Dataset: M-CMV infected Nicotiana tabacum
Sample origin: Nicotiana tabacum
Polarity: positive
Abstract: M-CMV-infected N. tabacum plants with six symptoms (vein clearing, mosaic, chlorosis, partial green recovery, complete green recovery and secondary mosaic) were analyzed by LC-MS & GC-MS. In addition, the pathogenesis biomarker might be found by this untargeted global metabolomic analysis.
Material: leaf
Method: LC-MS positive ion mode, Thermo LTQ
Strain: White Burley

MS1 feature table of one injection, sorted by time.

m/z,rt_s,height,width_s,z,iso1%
945.1,354,1.4e4,4,-,-
755.6,354,1.3e4,7,-,-
819.8,354,1.2e4,14,-,-
880.5,354,2.5e4,2,-,-
862.8,354,2.3e4,2,-,-
431.6,354,2.2e4,2,-,-
834.8,354,2.0e4,5,-,-
867.0,354,1.7e4,6,-,-
610.3,354,1.6e4,6,-,-
950.0,354,1.4e4,5,-,-
363.2,354,1.0e4,5,-,-
598.2,354,1.0e4,3,-,-
926.5,354,1.0e4,5,-,-
882.6,354,2.0e4,14,-,-
471.6,354,2.0e4,2,-,-
794.9,354,1.6e4,10,-,-
200.2,354,1.6e4,11,-,-
930.8,354,1.5e4,4,-,-
329.4,354,1.1e4,8,-,-
122.1,355,1.3e4,7,-,-
639.6,355,1.1e4,6,-,-
754.6,355,1.9e4,9,-,-
892.8,355,1.7e4,7,-,-
689.0,355,1.5e4,5,-,-
970.9,355,1.3e4,4,-,-
544.6,355,1.0e4,2,-,-
173.1,355,1.0e4,11,-,-
567.5,356,5.3e4,2,-,-
653.5,356,4.9e4,2,1,53
550.9,356,4.7e4,3,-,-
598.8,356,3.7e4,2,-,-
437.5,356,3.7e4,2,1,45
849.7,356,3.5e4,3,1,58
674.5,356,2.7e4,2,1,49
906.6,356,2.0e4,8,-,-
679.8,356,2.0e4,3,-,-
95.4,356,1.7e4,4,-,-
880.8,356,1.5e4,4,-,-
637.9,356,1.5e4,6,-,-
549.6,356,1.4e4,3,-,-
971.9,356,1.3e4,13,-,-
581.7,356,1.3e4,3,-,-
978.5,356,1.1e4,4,1,85
536.0,356,1.0e4,7,-,-
432.3,356,3.0e4,3,1,38
638.5,356,2.3e4,5,-,-
171.2,356,1.3e4,13,-,-
877.8,356,1.3e4,16,-,-
689.9,356,1.2e4,3,-,-
760.6,356,1.1e4,4,-,-
160.3,356,1.1e4,6,-,-
621.4,356,1.0e4,4,-,-
967.9,357,2.8e4,4,1,67
976.8,357,1.9e4,3,-,-
643.7,357,1.8e4,7,-,-
918.7,357,1.5e4,7,-,-
821.8,357,1.3e4,6,-,-
927.9,357,1.3e4,11,-,-
843.7,357,1.1e4,13,-,-
829.0,357,1.1e4,5,-,-
680.5,357,4.2e4,4,1,54
784.1,357,3.0e4,4,-,-
817.7,357,2.8e4,6,-,-
824.0,357,1.5e4,3,-,-
822.8,357,1.4e4,3,-,-
883.9,357,1.4e4,5,-,-
455.6,357,1.2e4,3,-,-
311.5,357,1.1e4,6,-,-
90.1,357,1.1e4,3,-,-
921.9,357,1.0e4,11,-,-
815.9,358,4.8e4,3,1,66
645.8,358,1.3e4,9,-,-
704.7,358,1.2e4,7,-,-
665.7,358,4.2e4,2,1,59
789.9,358,2.7e4,4,1,64
685.6,358,2.6e4,4,1,55
369.2,358,2.4e4,2,-,-
682.7,358,2.3e4,6,-,-
623.6,358,2.2e4,3,-,-
876.7,358,2.1e4,6,-,-
660.5,358,2.0e4,9,-,-
302.4,358,1.8e4,3,-,-
661.5,358,1.7e4,2,-,-
643.5,358,1.6e4,3,-,-
122.8,358,1.6e4,8,-,-
852.4,358,1.6e4,3,-,-
624.7,358,1.4e4,2,-,-
744.6,358,1.4e4,7,-,-
745.7,358,1.3e4,2,-,-
644.7,358,1.2e4,7,-,-
635.7,358,1.2e4,3,-,-
638.8,358,1.2e4,4,-,-
382.5,358,1.0e4,1,-,-
747.3,358,1.0e4,7,-,-
899.7,358,1.0e4,3,-,-
374.4,358,1.0e4,4,-,-
869.8,358,6.1e4,8,1,77
680.1,358,5.8e4,2,1,64
903.9,358,4.6e4,20,1,90
306.5,358,2.9e4,2,-,-
